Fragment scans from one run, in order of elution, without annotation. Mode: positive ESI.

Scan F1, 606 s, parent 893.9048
strong (>30%): 876.7943 549.4899 88.1132
medium (5-30%): 834.5870 621.4724 620.5475 606.5403 578.5214 577.5237 89.1165

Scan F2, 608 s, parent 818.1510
strong (>30%): 547.4675 184.0738
medium (5-30%): 760.5878 730.5905 633.5861 633.5637 573.4772 551.4969 521.4677 185.0748

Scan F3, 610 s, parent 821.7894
strong (>30%): 576.5047 575.5021 550.4901 548.4742 547.4705 524.4742 523.4719
medium (5-30%): 578.5215 549.4866 522.4589

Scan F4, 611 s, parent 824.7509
strong (>30%): 824.7429
medium (5-30%): 579.5131 578.5185 552.5080 551.4893 550.4816 549.4782 526.4831 525.4758
weak (<5%): 524.4692

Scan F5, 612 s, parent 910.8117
strong (>30%): 893.7559 615.5334 613.5180 599.5043
medium (5-30%): 625.5198 611.5042 601.5195 597.4878 589.5204 587.5035

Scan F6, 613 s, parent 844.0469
strong (>30%): 184.0732
medium (5-30%): 841.9913 841.9659 659.5875 575.5186 561.4695
weak (<5%): 573.4669 547.5007 547.4627 125.0029

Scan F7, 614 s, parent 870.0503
strong (>30%): 575.4983 573.4807 184.0737
medium (5-30%): 853.7372 853.7115 685.6229 599.4938 597.4819 573.5136 571.4683

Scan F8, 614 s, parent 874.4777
strong (>30%): 857.7476 602.5204 601.5103 600.5053 577.5081 576.5040 575.4980 574.4901
medium (5-30%): 603.5245 599.5025

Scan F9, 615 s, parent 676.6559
strong (>30%): 676.6605
medium (5-30%): 658.6496 578.5273 292.2972 264.2755
weak (<5%): 659.5154 659.4877 646.6321 641.6174 252.2632

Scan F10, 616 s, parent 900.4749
strong (>30%): 883.7627 882.7601 603.5244 602.5192 601.5118 600.5045 599.5014
medium (5-30%): 865.7547 605.5389 604.5364

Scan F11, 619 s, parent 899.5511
strong (>30%): 882.7622 604.5375 603.5355 602.5215 601.5179 600.5064 599.5029
medium (5-30%): 626.5226 578.5230 576.5073

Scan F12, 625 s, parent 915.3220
strong (>30%): 915.3341 611.8785 610.8716
medium (5-30%): 613.8864 612.8836
weak (<5%): 609.8682 59.0634

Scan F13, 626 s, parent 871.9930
strong (>30%): 184.0724
medium (5-30%): 687.6233 686.6198 601.5102 599.5214 598.4769 575.5004 574.4929 573.4914 185.0751

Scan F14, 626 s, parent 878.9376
strong (>30%): 861.7654 605.5310 604.5284 603.5242 581.5291 580.5271 579.5193 578.5143 577.5081
medium (5-30%): 576.5055

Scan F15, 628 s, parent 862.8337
strong (>30%): 603.5331 589.5174 577.5170 575.5020 563.5014
medium (5-30%): 845.7573 591.5325 565.5181 549.4871
weak (<5%): 860.0300

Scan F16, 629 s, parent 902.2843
strong (>30%): 884.7761 604.5349 603.5305 602.5195 601.5161
medium (5-30%): 866.7661 628.5374 605.5432 600.5059 599.5023

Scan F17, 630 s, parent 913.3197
strong (>30%): 913.3187 591.5298
medium (5-30%): 896.7830 625.5159 613.5168 611.8776 610.8709 609.8635 608.8598 592.5358

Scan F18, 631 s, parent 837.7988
strong (>30%): 578.5194 564.5063 563.4996 538.4918
medium (5-30%): 577.5161 566.5258 552.5057 551.5057 550.4893 537.4877

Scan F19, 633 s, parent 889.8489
strong (>30%): 604.5374 602.5220 601.5176 592.5364 591.5336 590.5218 589.5181
medium (5-30%): 872.7781 616.5378 603.5349

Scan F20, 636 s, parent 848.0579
strong (>30%): 576.5115 576.4856 575.5003 574.5005 550.4744 549.4795 184.0714
medium (5-30%): 760.5645 662.6227 577.5210

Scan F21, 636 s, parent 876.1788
strong (>30%): 603.5327 577.5172
medium (5-30%): 859.7748 605.5472 579.5312 575.5015
weak (<5%): 874.0041 576.5080 339.2889 265.2524

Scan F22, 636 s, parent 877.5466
strong (>30%): 604.5357 603.5316 578.5197 577.5158
medium (5-30%): 860.7775 606.5487 580.5323 579.5308 576.5060 575.5023

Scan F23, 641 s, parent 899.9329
strong (>30%): 882.7565 602.5222 601.5185 600.5062 599.5004
medium (5-30%): 864.7571 604.5385 603.5314 184.0740
weak (<5%): 578.5274

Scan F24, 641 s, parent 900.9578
strong (>30%): 603.5335 601.5179
medium (5-30%): 883.7732 599.5008 184.0732
weak (<5%): 897.9156 865.7630 627.5363 602.5232 339.2892

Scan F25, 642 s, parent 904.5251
strong (>30%): 607.5558 606.5528 605.5414 604.5364 603.5298 602.5219
medium (5-30%): 887.7968 886.7950 631.5585 601.5191

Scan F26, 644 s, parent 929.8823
strong (>30%): 912.8110 632.5706 631.5686 630.5541 629.5518 628.5399 606.5550 604.5389 602.5237 601.5202

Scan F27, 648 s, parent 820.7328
strong (>30%): 820.7361
medium (5-30%): 575.4963 549.4924 547.4790 547.4568 523.4694 521.4569
weak (<5%): 803.7247 635.5897 575.4730

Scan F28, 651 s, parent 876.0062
strong (>30%): 602.5222 601.5195 578.5195 577.5182 576.5060 575.5012
medium (5-30%): 858.7598 690.6483 604.5349 603.5316

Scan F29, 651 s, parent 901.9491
strong (>30%): 604.5365 603.5327 602.5233 601.5189
medium (5-30%): 884.7755 184.0729
weak (<5%): 866.7661 600.5089

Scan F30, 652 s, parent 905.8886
strong (>30%): 606.5529 605.5492 604.5381 603.5339
medium (5-30%): 888.8112 632.5706 631.5674 608.5658 607.5736 578.5235

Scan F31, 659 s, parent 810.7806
strong (>30%): 810.7711 792.6762 630.6150 537.5215
medium (5-30%): 751.5316 627.5228 565.5505 551.4984 264.2673 184.0720

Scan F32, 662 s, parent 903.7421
strong (>30%): 604.5375 603.5340
medium (5-30%): 886.7949 606.5515 605.5458 602.5204 601.5176

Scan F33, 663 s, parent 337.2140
strong (>30%): 337.2123 59.0631
medium (5-30%): 279.0966

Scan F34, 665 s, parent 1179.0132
strong (>30%): 1179.0271
medium (5-30%): 881.7518 879.7457 601.5206 599.5016
weak (<5%): 1162.0203 1161.9733 907.7784 597.4819 575.5016

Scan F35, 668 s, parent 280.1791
strong (>30%): 150.0262 149.0229
medium (5-30%): 206.0884 205.0845
weak (<5%): 122.0317 121.0286

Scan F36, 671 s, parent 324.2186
strong (>30%): 324.2169 279.1566 149.0227
medium (5-30%): 307.2635 289.1431 205.0852
weak (<5%): 307.2400 289.2127 170.1465 88.1152

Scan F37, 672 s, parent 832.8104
strong (>30%): 832.8160 559.5381 535.5422
medium (5-30%): 561.5566 533.5252
weak (<5%): 774.6038 745.4916 587.5698 257.2444 184.0716

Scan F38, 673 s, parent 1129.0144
strong (>30%): 1129.0084 855.7336
medium (5-30%): 829.7184 577.5186 575.5023 573.4858
weak (<5%): 1111.9875 831.7387 601.5167 599.5039

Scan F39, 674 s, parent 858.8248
strong (>30%): 858.8239 561.5582 559.5433
medium (5-30%): 841.7928 184.0733
weak (<5%): 793.5760 673.6094 601.5131 585.5565 573.4861

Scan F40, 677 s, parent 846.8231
strong (>30%): 661.6097 575.5043 573.4900 549.5609 549.4880 547.4699
medium (5-30%): 829.7277 788.6180 601.5209 573.5572

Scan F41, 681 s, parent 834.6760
strong (>30%): 834.6743 561.5604 535.5444
medium (5-30%): 563.5734
weak (<5%): 817.8129 747.4782 589.5918 563.4951 561.4902 533.5291

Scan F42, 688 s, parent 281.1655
strong (>30%): 151.0282 150.0264 149.0228
medium (5-30%): 281.1658 207.0919 206.0898
weak (<5%): 205.0820 123.0349 122.0323 121.0279

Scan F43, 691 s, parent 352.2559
strong (>30%): 74.0979
weak (<5%): 279.0994 268.1364 86.0990

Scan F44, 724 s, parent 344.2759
strong (>30%): 327.0779
medium (5-30%): 327.2021 327.0066 303.1470 302.1427 250.9999 215.0249 174.9914 98.9849
weak (<5%): 284.1654

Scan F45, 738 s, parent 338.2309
strong (>30%): 60.0837 59.0630
medium (5-30%): 321.3188 303.3052 279.1562 149.0224 88.1130 60.0657
weak (<5%): 280.0949 237.2195

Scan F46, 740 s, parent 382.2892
strong (>30%): 103.1317 102.1287
medium (5-30%): 301.1400 104.1372 88.1147 60.0830
weak (<5%): 321.9887 295.0971 281.1040 104.0741

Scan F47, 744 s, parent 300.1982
strong (>30%): 283.1783 240.0000
medium (5-30%): 283.2650 283.2307 265.2556 265.1794 247.2392 197.9494 130.9381 88.1126

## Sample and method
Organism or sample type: Mus musculus
Sample: material: sciatic nerve; strain: C57BL/6; treatment: high-fat diet plus streptozotocin; time: 24 weeks of age
Project: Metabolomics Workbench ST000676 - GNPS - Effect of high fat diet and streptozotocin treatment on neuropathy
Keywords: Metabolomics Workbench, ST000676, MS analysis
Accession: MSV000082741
